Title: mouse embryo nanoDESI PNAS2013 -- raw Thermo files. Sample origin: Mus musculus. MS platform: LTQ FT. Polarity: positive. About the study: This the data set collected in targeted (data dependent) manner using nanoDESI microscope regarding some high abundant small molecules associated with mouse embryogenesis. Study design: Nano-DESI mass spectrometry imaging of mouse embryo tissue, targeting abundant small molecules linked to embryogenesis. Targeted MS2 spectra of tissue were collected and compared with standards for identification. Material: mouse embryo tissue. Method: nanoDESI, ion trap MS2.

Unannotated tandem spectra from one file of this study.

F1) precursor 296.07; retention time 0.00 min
Ion m/z: 295.04,296.08
Rel. Int.: 100.0,70.0

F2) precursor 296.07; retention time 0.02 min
Ion m/z: 295.03,296.09
Rel. Int.: 100.0,68.8

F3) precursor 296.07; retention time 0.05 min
Ion m/z: 295.06,296.15
Rel. Int.: 100.0,69.5

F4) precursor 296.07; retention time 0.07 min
Ion m/z: 295.06,296.10
Rel. Int.: 100.0,76.1

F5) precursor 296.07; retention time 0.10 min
Ion m/z: 295.01,296.04
Rel. Int.: 100.0,74.1

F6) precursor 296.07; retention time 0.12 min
Ion m/z: 295.09,296.14
Rel. Int.: 100.0,79.4

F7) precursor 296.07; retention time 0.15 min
Ion m/z: 295.03,296.11
Rel. Int.: 100.0,75.7

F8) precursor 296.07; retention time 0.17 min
Ion m/z: 295.07,296.15
Rel. Int.: 100.0,71.6

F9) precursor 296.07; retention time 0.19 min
Ion m/z: 295.03,296.06
Rel. Int.: 100.0,69.0

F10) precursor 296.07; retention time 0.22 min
Ion m/z: 295.05,296.12
Rel. Int.: 100.0,94.1

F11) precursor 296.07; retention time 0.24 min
Ion m/z: 296.08,295.05
Rel. Int.: 100.0,61.4

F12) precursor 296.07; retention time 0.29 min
Ion m/z: 295.99,294.97
Rel. Int.: 100.0,16.3

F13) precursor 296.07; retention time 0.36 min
Ion m/z: 295.96,294.90
Rel. Int.: 100.0,11.5

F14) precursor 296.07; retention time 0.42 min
Ion m/z: 296.00,294.98
Rel. Int.: 100.0,33.9

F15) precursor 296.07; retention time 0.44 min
Ion m/z: 296.01,294.97
Rel. Int.: 100.0,95.1

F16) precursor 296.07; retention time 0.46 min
Ion m/z: 295.02,296.04
Rel. Int.: 100.0,74.3

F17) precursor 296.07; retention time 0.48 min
Ion m/z: 296.00,295.00
Rel. Int.: 100.0,94.0

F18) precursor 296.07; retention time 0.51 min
Ion m/z: 295.04,296.04
Rel. Int.: 100.0,89.1

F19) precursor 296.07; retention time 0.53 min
Ion m/z: 296.02,295.00
Rel. Int.: 100.0,92.6

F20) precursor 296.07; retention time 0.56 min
Ion m/z: 295.06,296.04
Rel. Int.: 100.0,96.1

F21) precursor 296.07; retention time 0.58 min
Ion m/z: 295.07,296.09
Rel. Int.: 100.0,96.2

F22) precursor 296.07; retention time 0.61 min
Ion m/z: 296.03,295.03
Rel. Int.: 100.0,93.3

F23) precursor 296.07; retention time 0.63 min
Ion m/z: 296.07,295.03
Rel. Int.: 100.0,93.2

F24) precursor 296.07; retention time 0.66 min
Ion m/z: 295.08,296.07
Rel. Int.: 100.0,98.1

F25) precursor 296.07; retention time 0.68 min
Ion m/z: 295.07,296.09
Rel. Int.: 100.0,84.6

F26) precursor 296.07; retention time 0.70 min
Ion m/z: 295.08,296.09
Rel. Int.: 100.0,88.7

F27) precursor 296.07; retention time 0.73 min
Ion m/z: 295.05,296.04
Rel. Int.: 100.0,91.5

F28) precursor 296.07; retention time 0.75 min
Ion m/z: 295.03,296.09
Rel. Int.: 100.0,91.0

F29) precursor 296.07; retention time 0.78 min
Ion m/z: 295.08,296.09
Rel. Int.: 100.0,91.4

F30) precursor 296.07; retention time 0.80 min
Ion m/z: 295.05,296.10
Rel. Int.: 100.0,84.7

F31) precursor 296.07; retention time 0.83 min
Ion m/z: 207.02,266.13,276.95,255.02,278.08,259.19,278.97,224.92,250.15,253.97
Rel. Int.: 100.0,80.9,67.6,54.8,51.9,44.3,39.6,26.6,19.6,18.9

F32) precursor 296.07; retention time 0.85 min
Ion m/z: 207.02,266.16,279.11,277.06,259.10,278.09,254.97,225.00,253.96,250.20
Rel. Int.: 100.0,66.5,63.9,61.9,59.8,53.7,42.4,36.7,32.5,23.6

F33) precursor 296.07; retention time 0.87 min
Ion m/z: 266.19,207.00,259.10,277.07,279.10,278.02,254.95,224.96,208.04,254.15
Rel. Int.: 100.0,96.0,82.2,75.5,61.4,58.0,41.4,31.0,24.9,22.2

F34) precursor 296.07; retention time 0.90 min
Ion m/z: 207.03,259.09,277.12,255.00,278.15,266.05,279.04,254.11,208.10,225.00
Rel. Int.: 100.0,95.2,80.1,79.6,72.1,70.1,54.1,33.0,29.7,28.5

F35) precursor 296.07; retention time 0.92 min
Ion m/z: 207.00,255.00,266.17,278.01,259.09,277.09,225.14,278.98,272.88,254.02
Rel. Int.: 100.0,74.8,72.0,70.3,48.4,44.7,40.3,34.0,21.2,19.8

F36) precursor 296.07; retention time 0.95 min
Ion m/z: 207.01,278.10,277.17,266.17,279.18,259.21,208.14,254.97,225.03,250.21
Rel. Int.: 100.0,84.1,75.9,60.5,55.5,46.2,30.7,30.6,21.3,16.8

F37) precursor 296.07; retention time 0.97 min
Ion m/z: 207.05,266.16,277.15,278.20,224.92,279.23,259.21,254.95,235.19,208.14
Rel. Int.: 100.0,83.7,43.0,36.3,34.1,30.4,15.9,15.6,7.3,6.7

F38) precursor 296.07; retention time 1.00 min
Ion m/z: 206.99,279.03,278.09,259.22,266.05,277.11,254.98,225.00,207.94,261.05
Rel. Int.: 100.0,84.2,81.9,71.9,63.0,53.1,51.5,32.1,20.4,18.1

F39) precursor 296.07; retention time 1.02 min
Ion m/z: 206.97,266.15,277.21,278.14,259.17,279.00,225.06,255.03,254.02,237.00
Rel. Int.: 100.0,87.0,51.4,48.6,47.9,41.0,37.1,35.8,23.0,15.9

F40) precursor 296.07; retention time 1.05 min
Ion m/z: 259.18,207.03,266.21,278.11,224.96,277.12,255.00,279.09,208.11,250.17
Rel. Int.: 100.0,92.4,69.8,56.5,53.7,46.0,45.8,38.0,30.2,21.4

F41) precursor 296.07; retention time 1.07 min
Ion m/z: 207.02,259.06,277.06,266.20,255.00,278.08,225.07,279.02,254.07,208.11
Rel. Int.: 100.0,65.2,52.1,43.9,35.7,31.5,27.0,22.8,20.9,12.1

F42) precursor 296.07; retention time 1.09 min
Ion m/z: 206.99,259.14,277.06,278.09,225.02,255.02,266.23,208.05,279.03,250.18
Rel. Int.: 100.0,47.9,40.0,38.9,28.1,25.5,23.5,20.4,16.3,11.0

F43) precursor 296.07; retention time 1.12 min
Ion m/z: 207.04,266.17,259.15,277.23,278.18,225.00,278.92,254.87,236.95,208.09
Rel. Int.: 100.0,37.8,33.4,27.1,17.6,17.0,16.5,9.8,7.9,7.6

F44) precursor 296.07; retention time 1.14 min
Ion m/z: 207.04,259.19,277.06,279.04,278.11,255.06,266.16,225.01,208.11,261.13
Rel. Int.: 100.0,56.9,45.2,38.1,33.8,29.7,29.2,17.5,16.2,9.6

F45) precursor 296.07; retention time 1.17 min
Ion m/z: 206.90,278.09,266.22,277.13,225.00,259.11,279.19,250.05,207.97,254.11
Rel. Int.: 100.0,92.8,76.4,73.3,47.7,46.0,34.8,19.8,17.0,15.2

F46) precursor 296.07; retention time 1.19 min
Ion m/z: 207.01,266.17,278.14,259.14,279.05,254.99,277.19,224.90,253.89,252.21
Rel. Int.: 100.0,93.7,69.0,56.4,55.3,53.5,50.3,31.7,25.8,22.3

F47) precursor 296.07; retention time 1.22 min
Ion m/z: 254.89,278.03,206.97,277.09,266.15,259.14,279.06,253.98,251.10,224.97
Rel. Int.: 100.0,95.8,92.7,72.9,67.0,56.5,43.4,26.5,25.0,23.0

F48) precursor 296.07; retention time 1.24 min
Ion m/z: 207.05,254.90,266.02,279.05,277.09,278.06,259.14,225.01,208.03,253.97
Rel. Int.: 100.0,73.7,70.4,69.1,63.1,55.5,48.3,44.9,22.3,21.9

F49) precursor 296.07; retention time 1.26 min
Ion m/z: 207.04,277.07,266.16,254.99,278.02,279.00,259.16,225.00,253.97,250.20
Rel. Int.: 100.0,69.3,66.8,50.8,45.0,42.8,39.7,36.3,20.0,18.6

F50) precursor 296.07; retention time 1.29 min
Ion m/z: 206.94,255.01,277.11,266.11,278.04,279.06,259.12,224.97,250.13,251.10
Rel. Int.: 100.0,65.3,64.0,55.8,50.7,49.1,45.5,36.0,22.3,20.4

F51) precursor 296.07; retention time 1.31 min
Ion m/z: 207.01,266.07,278.04,254.93,277.11,259.16,224.96,279.06,250.25,254.02
Rel. Int.: 100.0,78.6,76.5,62.9,54.6,52.4,51.5,41.1,22.4,20.2

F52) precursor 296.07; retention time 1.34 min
Ion m/z: 207.01,266.28,278.07,277.14,279.14,259.20,254.95,225.08,253.90,251.16
Rel. Int.: 100.0,72.8,71.2,61.4,53.9,48.9,44.6,28.1,24.9,21.1

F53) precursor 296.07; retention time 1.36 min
Ion m/z: 207.03,254.92,266.22,279.07,278.00,277.08,259.15,225.00,249.07,251.14
Rel. Int.: 100.0,83.7,79.8,75.7,75.4,75.2,61.5,49.9,23.8,22.5

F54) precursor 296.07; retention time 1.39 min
Ion m/z: 277.02,266.08,206.91,278.04,279.00,255.02,259.15,250.14,225.02,208.05
Rel. Int.: 100.0,98.5,90.8,72.0,60.6,58.2,52.9,31.1,28.6,28.3

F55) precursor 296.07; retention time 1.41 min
Ion m/z: 206.93,266.15,255.02,278.08,277.07,279.10,259.14,225.04,253.99,249.03
Rel. Int.: 100.0,96.5,87.9,87.7,71.8,51.8,49.0,39.9,33.7,17.3

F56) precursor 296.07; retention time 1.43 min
Ion m/z: 207.00,266.14,277.98,277.06,254.98,279.04,259.16,225.04,250.19,254.05
Rel. Int.: 100.0,95.8,92.3,59.6,56.8,52.2,43.3,30.7,16.0,14.7

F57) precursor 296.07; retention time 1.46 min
Ion m/z: 207.01,266.18,278.07,277.04,279.05,254.96,259.13,253.96,208.06,224.92
Rel. Int.: 100.0,67.5,54.3,51.8,48.7,42.8,34.8,24.0,17.1,16.3

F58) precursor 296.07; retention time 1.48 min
Ion m/z: 206.93,278.02,277.10,266.23,255.01,279.08,259.15,225.03,207.99,251.12
Rel. Int.: 100.0,77.2,72.8,64.7,64.6,60.7,56.1,40.1,24.5,22.3

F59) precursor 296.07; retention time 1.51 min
Ion m/z: 266.12,207.02,254.97,278.14,277.14,279.12,259.14,253.98,224.91,237.09
Rel. Int.: 100.0,94.3,86.8,84.8,78.8,59.2,54.2,39.2,36.0,18.5

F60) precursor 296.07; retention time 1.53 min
Ion m/z: 207.08,266.08,277.10,277.96,255.01,278.97,224.92,253.96,259.11,272.84
Rel. Int.: 100.0,80.6,79.4,76.0,64.1,59.8,39.9,34.9,34.7,22.1

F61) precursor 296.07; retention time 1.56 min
Ion m/z: 207.00,266.17,236.92,277.08,278.07,279.09,250.13,104.00,255.02,228.00
Rel. Int.: 100.0,85.7,85.4,75.8,71.1,64.5,64.0,61.2,49.9,30.4

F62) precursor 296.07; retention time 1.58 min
Ion m/z: 104.02,236.89,277.05,278.06,206.99,266.17,279.03,255.04,250.08,228.05
Rel. Int.: 100.0,98.1,85.7,82.2,82.0,58.9,58.4,44.8,39.9,38.0

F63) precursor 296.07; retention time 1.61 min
Ion m/z: 276.99,277.99,103.99,236.90,266.17,279.07,207.05,254.98,225.03,169.90
Rel. Int.: 100.0,94.0,71.7,63.0,46.0,33.5,31.2,29.2,28.5,21.6

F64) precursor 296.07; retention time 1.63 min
Ion m/z: 277.04,278.02,207.05,266.19,279.09,103.86,236.97,225.01,169.91,250.19
Rel. Int.: 100.0,57.7,50.0,49.9,43.8,40.8,38.2,25.7,15.5,12.9

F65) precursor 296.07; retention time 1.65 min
Ion m/z: 277.00,236.93,103.87,278.00,278.94,207.06,266.11,254.98,253.81,250.12
Rel. Int.: 100.0,86.6,82.1,74.5,47.9,45.2,45.0,25.1,18.6,18.0

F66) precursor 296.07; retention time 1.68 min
Ion m/z: 103.91,236.91,277.02,277.94,279.09,207.07,250.13,266.16,254.96,225.00
Rel. Int.: 100.0,86.9,57.1,28.0,24.6,16.8,16.0,15.6,13.2,12.0

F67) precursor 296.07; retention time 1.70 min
Ion m/z: 103.90,236.88,277.01,278.07,228.01,266.20,279.01
Rel. Int.: 100.0,76.7,10.4,8.9,8.0,5.2,4.1

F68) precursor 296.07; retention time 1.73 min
Ion m/z: 103.94,236.85,276.95,278.09,279.06,228.05
Rel. Int.: 100.0,79.7,14.6,6.3,4.7,4.1

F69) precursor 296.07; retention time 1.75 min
Ion m/z: 103.89,236.86,276.94,277.97,279.06
Rel. Int.: 100.0,73.3,32.9,14.5,11.1

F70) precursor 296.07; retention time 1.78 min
Ion m/z: 276.97,103.90,236.88,277.99,278.98,169.85,249.02,250.95,206.84
Rel. Int.: 100.0,48.6,35.4,31.8,26.5,8.9,7.5,5.0,4.7

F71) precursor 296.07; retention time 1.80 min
Ion m/z: 276.94,278.01,278.97,103.90,236.89,169.86,206.96,249.09,251.07,224.95
Rel. Int.: 100.0,38.1,28.0,20.5,15.9,10.6,9.1,7.1,6.6,4.4

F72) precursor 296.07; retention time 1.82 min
Ion m/z: 276.97,277.98,103.95,236.96,279.03,206.99,266.27,254.97,170.01,249.00
Rel. Int.: 100.0,74.7,65.2,46.6,43.6,30.8,26.0,19.4,13.4,12.8

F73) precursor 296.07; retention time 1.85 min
Ion m/z: 207.03,277.01,278.09,266.05,259.14,254.98,103.96,279.03,237.01,253.99
Rel. Int.: 100.0,96.4,73.7,60.4,52.0,50.6,45.7,45.7,35.3,26.8

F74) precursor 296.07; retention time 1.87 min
Ion m/z: 207.00,277.98,277.04,254.97,259.13,266.20,279.10,253.99,250.11,236.94
Rel. Int.: 100.0,87.5,83.4,59.9,59.9,48.7,39.5,26.6,15.2,13.9

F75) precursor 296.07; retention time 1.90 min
Ion m/z: 266.18,278.01,206.97,259.13,254.98,277.07,278.99,225.04,250.07,254.05
Rel. Int.: 100.0,97.5,95.2,89.9,80.6,65.4,61.1,36.4,31.5,28.2

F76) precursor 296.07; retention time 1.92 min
Ion m/z: 207.02,277.01,266.18,278.08,259.19,255.05,279.07,224.95,268.06,251.10
Rel. Int.: 100.0,97.6,87.0,77.6,75.8,67.0,53.0,39.5,26.3,23.4

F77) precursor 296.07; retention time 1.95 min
Ion m/z: 266.14,277.03,207.01,259.15,254.97,278.10,279.01,251.10,254.03,250.16
Rel. Int.: 100.0,99.8,96.2,92.6,77.1,74.2,62.0,32.3,31.8,30.3

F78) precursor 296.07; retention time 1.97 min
Ion m/z: 259.21,206.99,279.02,266.14,277.95,277.00,255.03,224.97,253.90,250.14
Rel. Int.: 100.0,95.1,92.6,87.2,81.0,77.1,67.8,32.9,29.9,22.7

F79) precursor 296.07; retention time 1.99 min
Ion m/z: 207.04,278.17,266.14,276.97,255.07,259.11,279.16,225.07,254.15,253.17
Rel. Int.: 100.0,51.2,50.3,41.0,36.4,36.4,30.6,22.2,14.9,10.4

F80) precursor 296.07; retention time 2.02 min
Ion m/z: 206.95,259.11,277.01,254.97,279.00,266.20,277.96,225.10,261.02,251.17
Rel. Int.: 100.0,79.1,72.6,58.4,56.3,55.6,52.1,27.6,25.2,19.6

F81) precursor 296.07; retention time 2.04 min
Ion m/z: 207.03,259.01,278.06,255.03,266.14,279.12,277.16,260.98,224.97,253.17
Rel. Int.: 100.0,82.5,64.9,56.2,52.3,51.6,39.6,31.6,28.9,19.1

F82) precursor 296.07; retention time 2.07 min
Ion m/z: 206.99,259.18,266.21,278.10,255.03,276.99,279.02,261.11,225.01,208.07
Rel. Int.: 100.0,83.1,82.6,79.0,54.7,54.6,35.7,31.1,23.8,19.5

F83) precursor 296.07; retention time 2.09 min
Ion m/z: 266.22,259.15,206.98,279.07,277.12,255.02,278.11,225.06,208.13,252.88
Rel. Int.: 100.0,88.6,85.2,57.7,51.7,44.6,43.0,33.7,17.4,13.9

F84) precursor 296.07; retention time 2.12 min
Ion m/z: 207.04,266.14,259.15,277.10,279.05,254.91,278.06,225.03,254.09,261.15
Rel. Int.: 100.0,74.1,61.1,52.6,46.2,42.2,34.2,26.1,18.3,12.6

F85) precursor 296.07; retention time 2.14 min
Ion m/z: 207.02,266.19,259.12,277.15,279.09,225.02,255.02,278.10,207.98,260.22
Rel. Int.: 100.0,72.2,58.6,48.9,45.7,43.2,39.6,35.7,26.6,18.4

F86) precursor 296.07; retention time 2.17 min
Ion m/z: 207.03,259.17,254.96,266.20,277.04,279.06,278.03,254.16,224.94,261.04
Rel. Int.: 100.0,68.7,53.0,52.1,48.4,47.3,36.1,20.9,18.2,18.1

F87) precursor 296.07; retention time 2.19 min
Ion m/z: 207.00,266.10,255.04,277.02,278.06,259.15,279.02,254.03,250.12,225.02
Rel. Int.: 100.0,84.9,76.6,71.5,67.2,64.9,62.0,32.4,23.9,21.6

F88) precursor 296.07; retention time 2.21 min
Ion m/z: 206.92,259.05,278.16,279.00,266.20,254.97,277.02,224.95,254.05,251.09
Rel. Int.: 100.0,72.8,65.6,60.8,58.6,55.6,49.8,48.5,35.7,24.6

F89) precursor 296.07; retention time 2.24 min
Ion m/z: 207.00,259.13,277.00,266.17,255.04,278.98,278.04,254.06,261.08,250.22
Rel. Int.: 100.0,91.2,87.1,86.7,78.3,77.0,44.8,38.5,34.5,32.4

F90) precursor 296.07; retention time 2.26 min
Ion m/z: 206.91,259.10,277.12,266.19,278.10,279.12,255.01,225.03,254.06,261.09
Rel. Int.: 100.0,86.3,71.3,71.1,66.2,61.1,57.1,40.3,39.1,28.5

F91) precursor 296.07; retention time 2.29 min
Ion m/z: 207.02,266.20,277.97,277.04,254.93,259.09,279.03,225.05,254.07,261.01
Rel. Int.: 100.0,88.9,62.3,60.6,55.6,50.3,46.3,28.8,14.5,14.3

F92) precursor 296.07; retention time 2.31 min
Ion m/z: 206.94,277.10,259.11,278.08,266.20,254.99,279.09,254.11,225.01,261.13
Rel. Int.: 100.0,99.8,81.6,79.5,71.9,69.9,66.8,25.8,21.8,20.8

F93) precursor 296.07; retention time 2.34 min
Ion m/z: 207.00,266.18,277.06,259.08,279.04,255.08,278.06,225.05,254.14,250.04
Rel. Int.: 100.0,82.6,73.3,70.8,55.7,49.0,44.0,25.1,18.8,16.7

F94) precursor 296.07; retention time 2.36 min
Ion m/z: 207.05,276.98,279.05,259.17,255.03,266.16,278.10,224.97,251.07,254.00
Rel. Int.: 100.0,70.4,57.2,54.6,54.5,37.8,36.1,35.0,23.3,19.8

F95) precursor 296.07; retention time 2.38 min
Ion m/z: 266.13,206.94,277.05,277.97,278.96,259.01,255.04,224.99,254.00,227.04
Rel. Int.: 100.0,93.1,77.2,70.5,61.2,58.7,51.4,35.1,22.5,21.4

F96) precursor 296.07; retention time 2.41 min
Ion m/z: 206.90,278.01,277.03,255.01,266.11,279.05,259.14,224.97,249.11,207.91
Rel. Int.: 100.0,91.6,64.3,63.2,59.5,58.0,50.9,25.4,22.6,18.2

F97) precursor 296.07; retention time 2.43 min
Ion m/z: 207.02,259.16,276.97,266.23,255.02,278.94,278.10,224.96,209.09,250.13
Rel. Int.: 100.0,85.0,83.9,67.5,58.8,52.8,52.4,43.5,20.6,20.4

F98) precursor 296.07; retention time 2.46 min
Ion m/z: 206.93,266.21,278.14,279.13,254.98,259.13,277.11,254.02,208.04,224.97
Rel. Int.: 100.0,74.5,66.6,57.4,56.1,54.0,48.8,26.9,21.4,19.9

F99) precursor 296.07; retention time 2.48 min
Ion m/z: 206.93,266.17,278.08,277.11,279.08,259.12,255.01,225.01,254.20,208.11
Rel. Int.: 100.0,94.8,66.6,66.4,63.7,51.0,42.9,34.6,31.8,23.8

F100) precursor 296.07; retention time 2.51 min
Ion m/z: 206.97,277.06,266.11,255.00,279.07,278.04,236.96,254.06,259.18,224.96
Rel. Int.: 100.0,91.4,84.3,75.8,68.7,64.5,27.0,22.9,22.8,19.1
